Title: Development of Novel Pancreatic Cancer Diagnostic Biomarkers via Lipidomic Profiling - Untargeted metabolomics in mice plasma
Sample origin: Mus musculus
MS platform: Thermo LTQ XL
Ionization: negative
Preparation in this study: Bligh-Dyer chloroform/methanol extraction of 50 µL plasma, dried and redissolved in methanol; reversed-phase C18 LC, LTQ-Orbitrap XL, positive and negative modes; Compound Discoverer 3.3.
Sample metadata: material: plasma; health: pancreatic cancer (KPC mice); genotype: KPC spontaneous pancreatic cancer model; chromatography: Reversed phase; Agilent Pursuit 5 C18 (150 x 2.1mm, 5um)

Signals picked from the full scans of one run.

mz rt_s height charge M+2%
240.9 75 1.5e5 - -
157.0 76 7.7e5 - -
296.9 77 2.7e5 - -
201.0 77 1.8e5 - -
230.9 77 1.7e5 - -
147.0 78 4.5e5 - -
149.0 78 1.6e5 - -
286.9 78 2.1e5 - -
288.9 78 2.0e5 - -
420.2 79 3.7e5 - -
374.2 79 2.0e5 - -
218.9 79 1.8e5 - -
220.9 79 1.6e5 - -
92.9 80 2.5e5 - -
278.8 80 2.2e5 - -
182.0 80 1.9e5 - -
276.9 80 1.9e5 - -
249.1 81 3.6e6 1 -
114.1 81 3.0e6 - -
268.8 81 4.9e5 - -
172.0 81 3.7e5 - -
270.8 81 3.1e5 - -
307.0 81 2.8e5 - -
266.8 81 2.8e5 - -
150.9 81 2.8e5 - -
152.9 81 2.7e5 - -
210.8 81 2.1e5 - -
208.8 81 1.6e5 - -
189.1 82 2.7e5 - -
223.1 83 2.6e5 - -
162.8 83 1.3e6 - -
160.8 86 1.4e6 - -
283.1 86 5.0e5 - -
164.8 86 4.5e5 - -
148.0 86 2.6e5 - -
251.1 88 8.3e5 - -
173.1 89 3.4e5 - -
116.1 89 3.1e5 - -
203.1 89 1.9e5 - -
217.1 90 5.6e5 - -
338.1 90 4.0e5 - -
323.1 94 2.3e5 - -
265.1 95 2.4e6 1 -
231.1 95 1.2e6 1 -
130.1 95 9.3e5 - -
164.1 95 8.9e5 - -
187.1 95 7.3e5 - -
221.1 95 4.1e5 - -
188.0 95 3.0e5 - -
117.0 95 2.0e5 - -
222.0 95 1.8e5 - -
299.1 96 1.2e6 1 -
357.0 96 1.4e5 - -
92.9 104 1.1e5 - -
410.2 104 1.6e6 1 30
374.2 104 4.6e5 1 -
154.9 104 1.6e5 - -
150.9 104 1.5e5 - -
152.9 104 1.5e5 - -
268.8 104 1.0e5 - -
212.0 104 9.9e4 - -
420.2 105 8.3e5 1 -
156.9 105 1.0e5 - -
297.2 108 1.9e5 - -
235.2 109 9.5e4 - -
159.0 118 7.4e4 - -
124.0 118 5.0e4 - -
293.2 122 1.1e6 1 -
236.1 122 1.8e5 - -
221.2 122 1.3e5 - -
329.2 122 1.0e5 - -
197.8 122 8.9e4 - -
351.1 122 8.1e4 - -
195.8 122 6.7e4 - -
191.1 123 9.4e4 - -
158.9 128 7.7e4 - -
390.2 131 3.5e5 1 -
426.2 131 8.4e4 - -
235.2 134 1.6e5 - -
164.9 134 1.3e5 - -
233.9 137 1.9e5 - -
195.8 137 4.9e4 - -
219.8 147 3.0e5 - -
221.8 147 2.0e5 - -
195.8 152 6.2e4 - -
215.0 152 5.5e4 - -
407.3 152 2.3e5 - -
443.3 152 1.7e5 - -
453.3 152 1.5e5 - -
265.1 154 2.7e5 - -
297.2 157 4.7e5 1 -
166.9 159 3.9e4 - -
205.0 160 3.3e4 - -
233.2 161 2.0e5 - -
181.0 164 2.9e4 - -
175.0 167 1.7e5 - -
103.0 167 1.3e5 - -
406.2 167 1.1e5 - -
309.2 167 1.0e5 - -
239.2 170 5.5e4 - -
353.2 172 6.2e4 - -
311.2 176 1.8e6 1 4
379.2 176 1.2e5 - -
369.1 176 9.3e4 - -
105.0 176 4.5e4 - -
377.2 184 1.3e5 - -
393.2 184 1.0e5 - -
242.2 184 1.2e5 - -
326.2 186 4.7e5 - -
391.3 186 7.3e6 1 3
427.3 186 8.1e5 1 -
293.2 186 4.5e5 - -
429.3 186 2.5e5 - -
449.3 187 3.2e5 - -
214.2 187 3.2e5 - -
240.2 187 2.8e5 - -
325.2 189 2.7e6 - -
459.3 189 3.1e5 - -
327.2 189 1.1e5 - -
169.0 190 1.7e5 - -
383.1 190 7.5e4 - -
103.0 192 9.3e4 - -
241.2 192 5.9e4 - -
250.1 194 4.4e5 1 -
407.2 198 2.2e5 - -
337.2 198 1.2e5 - -
397.2 198 9.4e4 - -
339.2 200 3.0e6 1 4
323.2 201 8.0e4 - -
277.2 201 1.6e5 - -
313.1 201 1.0e5 - -
381.2 201 8.2e4 - -
391.2 202 9.8e4 - -
417.2 204 1.9e5 - -
433.2 205 1.2e5 - -
659.3 205 1.2e5 - -
635.3 206 1.7e5 - -
321.2 206 1.1e6 1 -
611.3 207 3.5e5 1 -
476.3 207 7.8e4 - -
489.3 208 7.2e4 - -
249.0 209 5.1e4 - -
485.3 209 1.3e5 - -
113.0 210 2.5e5 - -
181.0 210 5.3e4 - -
243.2 210 4.6e4 - -
250.1 211 4.6e4 - -
473.3 214 4.6e5 1 -
512.3 214 2.8e5 1 -
215.0 214 8.2e4 - -
489.3 214 5.8e4 - -
587.3 216 3.7e5 1 22
562.3 216 1.7e5 - -
452.3 216 1.1e5 - -
257.2 216 7.3e4 - -
349.2 219 8.1e4 - -
613.3 220 1.9e5 1 -
538.3 221 4.1e5 1 -
478.3 221 8.0e4 - -
613.3 222 9.4e4 - -
243.2 223 5.2e4 - -
554.3 225 1.3e5 - -
303.2 225 8.4e4 - -
279.2 225 2.2e5 - -
566.3 225 1.1e5 - -
477.3 226 7.3e4 - -
249.1 226 1.9e5 - -
405.2 227 1.1e5 - -
612.3 227 5.0e5 - -
270.2 227 8.4e4 - -
588.3 229 1.1e6 1 -
526.3 229 8.7e4 - -
524.3 230 1.8e5 - -
303.2 230 8.2e4 - -
500.3 231 2.7e5 1 -
250.1 232 1.1e5 - -
785.6 232 7.9e4 - -
564.3 232 3.2e6 1 6
504.3 232 2.5e5 - -
279.2 232 1.9e5 - -
476.3 233 5.7e5 1 -
419.2 233 2.4e5 - -
284.2 233 2.3e5 - -
554.3 233 1.5e5 - -
240.2 233 1.2e5 - -
415.2 233 1.2e5 - -
615.3 234 3.5e5 1 -
542.3 237 8.0e4 - -
333.2 237 1.7e5 - -
379.2 237 7.6e4 - -
452.3 238 7.8e4 - -
257.2 239 7.1e4 - -
608.3 239 5.9e4 - -
113.0 239 1.7e5 - -
327.3 239 6.9e4 - -
363.2 240 1.3e5 - -
191.0 240 7.3e4 - -
590.3 241 1.3e5 - -
566.3 242 3.7e5 1 -
319.2 242 9.9e4 - -
387.3 243 2.5e5 - -
480.3 244 4.0e5 - -
335.2 244 3.9e5 - -
540.3 244 4.6e6 1 5
377.3 245 4.8e5 1 -
255.2 245 2.5e5 - -
376.3 245 2.2e5 - -
511.3 245 1.8e5 - -
452.3 246 1.1e6 1 -
417.2 246 2.0e5 - -
530.3 246 1.7e5 - -
299.3 247 2.6e5 - -
285.2 247 1.9e5 - -
391.2 247 8.0e4 - -
205.0 249 1.3e5 - -
566.3 250 2.0e6 1 5
173.0 250 1.8e5 - -
506.3 250 1.3e5 - -
556.3 250 1.1e5 - -
478.3 251 4.9e5 1 -
465.3 252 3.8e6 1 4
313.3 252 2.8e5 - -
327.3 252 2.1e5 - -
271.2 252 4.2e5 - -
377.3 254 2.0e5 - -
433.3 254 7.2e5 1 -
298.2 255 7.0e5 - -
533.3 255 7.9e4 - -
493.4 256 1.3e5 - -
592.4 258 1.8e5 - -
479.3 258 1.5e5 - -
447.3 259 1.4e6 1 -
312.3 259 1.2e6 - -
268.2 259 6.6e5 1 -
554.3 259 2.5e5 - -
526.3 263 1.6e5 - -
327.2 264 4.8e5 - -
157.0 264 9.2e4 - -
735.6 265 9.9e4 - -
659.5 265 1.6e5 - -
569.4 265 1.4e5 - -
745.6 265 1.4e5 - -
191.0 266 4.4e5 - -
669.6 266 2.1e5 1 -
303.2 268 2.6e5 - -
282.2 268 1.1e5 - -
113.0 269 2.7e5 - -
349.3 269 1.1e6 1 -
351.3 269 3.6e5 - -
363.2 270 1.6e6 - -
313.3 270 2.8e5 - -
359.3 270 1.8e5 - -
347.3 271 8.8e5 1 -
327.3 271 2.9e5 - -
341.3 271 2.9e5 - -
299.3 271 2.8e5 - -
355.3 271 2.0e5 - -
363.2 271 2.8e6 1 -
415.3 272 6.1e5 - -
279.2 272 3.4e5 - -
389.2 272 1.8e5 - -
461.3 272 3.8e5 - -
326.3 272 2.9e5 - -
405.3 272 2.3e5 - -
282.2 272 1.7e5 - -
480.3 273 6.0e5 - -
374.2 274 4.1e5 - -
568.4 274 1.4e6 1 -
205.0 275 7.2e5 - -
173.0 275 1.7e5 - -
558.3 276 9.3e4 - -
594.4 277 7.5e4 - -
355.3 278 1.6e5 - -
375.3 278 9.6e4 - -
265.0 279 2.1e5 - -
326.3 281 2.5e6 1 -
169.0 281 1.2e5 - -
461.3 281 3.2e6 1 4
299.3 283 2.3e5 - -
281.1 283 2.3e5 - -
363.3 284 3.7e5 - -
113.0 284 3.3e5 - -
377.3 285 3.2e5 - -
265.0 286 5.0e5 - -
365.2 286 2.1e5 - -
339.2 286 1.9e5 - -
475.3 286 9.4e6 1 4
340.3 286 7.1e6 1 -
296.3 286 3.5e6 1 -
431.3 286 1.6e5 - -
255.2 287 2.6e5 - -
374.2 288 3.0e5 - -
355.3 288 2.4e5 - -
327.3 289 2.5e5 - -
404.3 290 4.7e5 - -
539.3 290 4.4e5 1 -
857.5 290 3.9e5 1 -
281.2 290 1.7e5 - -
833.5 292 2.6e5 - -
146.2 292 1.7e5 - -
115.5 292 1.7e5 - -
311.2 292 1.3e5 - -
883.5 293 3.7e5 1 -
325.2 293 1.7e5 - -
191.0 293 5.9e5 - -
209.0 293 2.4e5 - -
859.5 294 2.3e5 - -
115.5 294 1.9e5 - -
283.0 294 1.6e5 - -
247.1 295 3.5e5 - -
341.3 295 3.1e5 - -
310.3 296 3.8e5 - -
369.3 296 2.7e5 - -
169.0 296 1.4e5 - -
391.3 299 8.3e6 1 5
375.3 299 1.4e6 1 -
309.2 299 2.2e5 - -
377.3 300 4.5e6 1 -
379.3 300 1.4e6 1 -
411.3 300 8.0e5 - -
427.3 300 4.4e5 - -
387.3 300 2.7e5 - -
413.3 300 2.6e5 - -
370.3 300 2.5e5 - -
489.3 301 1.3e6 1 -
354.3 301 6.9e5 - -
897.5 301 3.0e5 - -
205.0 302 5.1e5 - -
355.3 303 1.2e5 - -
402.3 304 2.4e5 - -
421.3 304 1.7e5 - -
386.3 304 9.9e4 - -
417.3 304 1.8e5 - -
873.5 304 1.6e5 - -
93.6 306 9.5e4 - -
849.5 308 2.2e5 - -
899.5 308 1.3e5 - -
146.2 309 2.0e5 - -
115.5 310 2.5e5 - -
77.3 310 1.8e5 - -
77.3 310 1.8e5 - -
885.5 310 1.2e6 1 14
106.2 310 1.5e5 - -
489.3 311 2.4e6 1 -
875.5 311 3.1e5 1 -
354.3 312 1.6e6 1 -
465.3 312 4.7e5 - -
325.2 312 1.8e5 - -
861.5 312 2.5e5 - -
115.5 313 1.9e5 - -
93.6 313 1.8e5 - -
459.3 316 1.3e5 - -
503.3 317 9.0e6 1 4
324.3 317 2.5e6 1 -
368.3 317 6.0e6 1 -
115.5 318 2.8e5 - -
857.5 318 2.3e5 - -
402.3 319 3.1e5 - -
311.2 320 1.6e5 - -
393.2 320 1.5e5 - -
339.2 320 1.5e5 - -
370.3 321 1.8e5 - -
367.2 321 2.9e5 - -
353.3 322 2.6e5 - -
355.3 322 2.4e5 - -
146.2 322 2.0e5 - -
369.3 322 2.3e5 - -
397.4 322 2.2e5 - -
383.3 322 2.2e5 - -
341.3 322 1.1e5 - -
247.1 323 5.5e5 - -
411.4 323 1.9e5 - -
169.0 325 1.6e5 - -
321.3 325 1.4e5 - -
338.3 327 1.9e5 - -
473.3 327 1.8e5 - -
146.2 327 1.5e5 - -
901.5 327 5.7e5 1 -
77.3 327 1.7e5 - -
115.5 328 2.7e5 - -
106.2 328 1.5e5 - -
503.3 330 7.7e5 1 -
368.3 330 5.3e5 - -
877.5 330 4.5e5 1 -
337.3 330 2.7e5 - -
115.5 330 2.4e5 - -
77.3 330 1.8e5 - -
419.3 331 6.3e6 1 5
439.3 331 1.8e6 1 -
403.3 331 1.0e6 1 -
455.3 331 8.7e5 - -
441.3 331 6.1e5 - -
457.3 331 3.2e5 - -
487.3 333 3.1e5 - -
352.3 333 3.4e5 - -
370.3 333 2.4e5 - -
405.3 334 2.9e5 - -
521.3 334 1.5e5 - -
386.3 335 1.8e5 - -
449.3 336 3.6e5 1 -
